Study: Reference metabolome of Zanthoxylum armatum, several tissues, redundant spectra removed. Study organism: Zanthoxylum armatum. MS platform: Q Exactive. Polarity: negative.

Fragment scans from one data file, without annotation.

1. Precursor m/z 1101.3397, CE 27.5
156.0217|2
226.0269|4
229.0498|2
242.0220|9
270.0168|66
271.0205|3
285.0405|26
298.0118|9
313.0352|83
314.0388|4
328.0587|50
329.0621|2
343.0821|100
344.0858|4

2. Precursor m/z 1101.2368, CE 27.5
139.0038|3
149.0244|5
164.9829|7
165.9908|3
243.0298|4
287.0199|9
315.0147|47
316.0181|3
330.0381|62
331.0413|3
345.0615|100
346.0650|6

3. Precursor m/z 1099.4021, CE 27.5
175.0398|4
269.0817|4
279.0662|3
281.0816|7
294.0901|3
297.0769|18
308.1037|3
309.0765|28
309.1128|9
312.1003|18
323.0921|8
324.1000|21
327.1235|100
328.1277|5
339.1234|99
340.1271|6
357.1343|11
579.2078|8

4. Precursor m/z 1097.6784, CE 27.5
78.9591|5
80.9652|3
242.0797|3
279.2328|100
280.2359|4
504.3095|85
505.3128|6
577.2688|4
578.2705|4
578.3486|5

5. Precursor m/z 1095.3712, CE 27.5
84.0216|5
108.0217|10
121.0295|8
136.0166|5
137.0245|3
147.0452|3
161.0606|3
165.0192|3
175.0400|5
189.0556|3
190.0634|5
191.0712|3
219.0660|4
327.1236|3
355.1185|3
356.1261|6
385.1290|100
386.1323|5

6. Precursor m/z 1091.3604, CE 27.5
89.0244|3
125.0244|3
147.0453|2
148.0530|100
149.0563|3
163.0764|85
164.0796|2
233.0663|3
293.0876|9
385.1288|3

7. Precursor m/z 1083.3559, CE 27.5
151.0036|8
178.9986|4
243.0297|6
255.0297|15
271.0246|32
272.0297|2
300.0273|65
301.0347|26
609.1456|100
610.1492|8

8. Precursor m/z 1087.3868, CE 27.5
151.0036|7
178.9986|4
227.0348|2
243.0297|5
255.0298|16
271.0246|34
300.0273|66
301.0347|28
609.1456|100
610.1485|8

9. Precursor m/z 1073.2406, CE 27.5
133.0295|2
151.0036|5
178.9984|3
243.0297|7
255.0298|18
271.0247|42
272.0294|3
285.0405|3
297.0401|4
298.0475|4
299.0554|3
300.0274|82
301.0335|10
327.0507|11
357.0613|9
447.0931|18
625.1407|100
626.1440|9

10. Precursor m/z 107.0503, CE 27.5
96.1090|1
107.0503|100

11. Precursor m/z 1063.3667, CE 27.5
101.0244|2
121.0295|3
136.0167|62
151.0401|78
293.0876|2
342.1106|5
357.1342|100
358.1382|5
543.1866|3

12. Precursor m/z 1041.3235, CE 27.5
84.0216|5
108.0217|9
121.0296|7
133.0296|15
134.0374|28
135.0454|10
136.0165|5
137.0244|7
162.0322|13
177.0193|6
178.0271|6
190.0635|4
231.1025|22
275.0924|72
356.1260|5
385.1291|100
386.1322|6
407.1342|11

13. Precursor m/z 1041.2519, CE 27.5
151.0037|8
178.9986|4
243.0298|6
255.0298|15
271.0248|33
272.0294|2
300.0275|68
301.0349|27
447.0936|2
609.1459|100
610.1489|8

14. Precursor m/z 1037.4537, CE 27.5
195.1389|8
223.1338|6
275.2014|5
293.2122|100
294.2155|5
341.1029|3
371.1132|6

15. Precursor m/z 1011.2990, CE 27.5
139.0039|2
149.0244|4
164.9830|7
165.9908|3
243.0300|3
287.0198|7
315.0148|40
330.0381|57
331.0414|2
345.0617|100
346.0651|5
